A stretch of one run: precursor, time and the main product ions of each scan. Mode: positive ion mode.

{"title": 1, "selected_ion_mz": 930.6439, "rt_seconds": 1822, "moz": [97.063,283.264,284.256,285.263,345.055,360.239,449.315,496.315,528.257,914.600], "intensity": [19,100,96,31,19,17,17,23,21,22]}

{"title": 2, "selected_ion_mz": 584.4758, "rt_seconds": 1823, "moz": [133.084,285.280,327.198,329.302,371.226,372.233,567.445,568.448,569.450,584.468], "intensity": [5,22,5,17,37,6,100,40,7,50]}

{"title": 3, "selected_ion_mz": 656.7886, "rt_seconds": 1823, "moz": [101.051,283.167,283.257,309.194,313.315,327.213,397.260,459.278,641.467,654.572], "intensity": [53,48,88,57,58,31,32,100,34,88]}

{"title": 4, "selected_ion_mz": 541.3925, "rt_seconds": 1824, "moz": [101.056,283.169,283.258,285.283,327.203,328.204,523.416,524.411,538.577,539.547], "intensity": [77,15,12,25,100,14,75,28,18,12]}

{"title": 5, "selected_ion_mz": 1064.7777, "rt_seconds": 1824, "moz": [101.057,102.060,283.257,1062.824,1064.771], "intensity": [72,5,5,5,100]}

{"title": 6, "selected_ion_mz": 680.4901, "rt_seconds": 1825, "moz": [101.056,283.250,291.223,309.202,328.742,355.255,563.491,663.472,678.489,680.481], "intensity": [100,51,37,42,29,47,38,43,56,79]}

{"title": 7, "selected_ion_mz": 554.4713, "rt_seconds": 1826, "moz": [109.099,287.256,288.262,345.294,355.059,371.104,371.227,537.428,551.626,552.569], "intensity": [9,100,16,24,8,6,16,33,13,21]}

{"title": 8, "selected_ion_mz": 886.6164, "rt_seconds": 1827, "moz": [95.078,283.255,284.264,285.267,290.710,338.342,360.227,615.143,708.394,871.618], "intensity": [15,73,100,35,17,16,17,16,18,21]}

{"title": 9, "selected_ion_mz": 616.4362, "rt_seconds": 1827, "moz": [117.086,357.068,359.064,397.234,415.249,455.338,489.499,505.323,597.454,614.467], "intensity": [37,52,33,36,100,61,41,51,34,75]}

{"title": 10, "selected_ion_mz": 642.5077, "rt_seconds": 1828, "moz": [117.094,283.261,284.273,301.272,367.232,443.275,625.493,626.484,640.581,642.510], "intensity": [15,54,14,18,21,12,17,12,100,85]}

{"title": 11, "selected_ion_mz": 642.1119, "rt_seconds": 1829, "moz": [117.083,133.083,283.265,301.272,309.192,313.305,357.336,443.280,459.277,640.580], "intensity": [15,13,50,19,14,22,19,15,14,100]}

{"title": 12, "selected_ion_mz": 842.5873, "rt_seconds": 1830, "moz": [283.263,284.262,285.268,631.543,825.562,826.546,827.566,842.576], "intensity": [100,45,6,4,10,17,7,17]}

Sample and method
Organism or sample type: Niallia circulans
Mass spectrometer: micrOTOF-Q II
Study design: Marine bacterial isolates were grown in A1 liquid medium and extracted with ethyl acetate for molecular networking. The runs cover different isolates plus a medium control.
Preparation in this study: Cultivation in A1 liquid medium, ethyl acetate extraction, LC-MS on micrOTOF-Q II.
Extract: ethyl acetate
Medium: A1 liquid medium
Material: culture extract
Data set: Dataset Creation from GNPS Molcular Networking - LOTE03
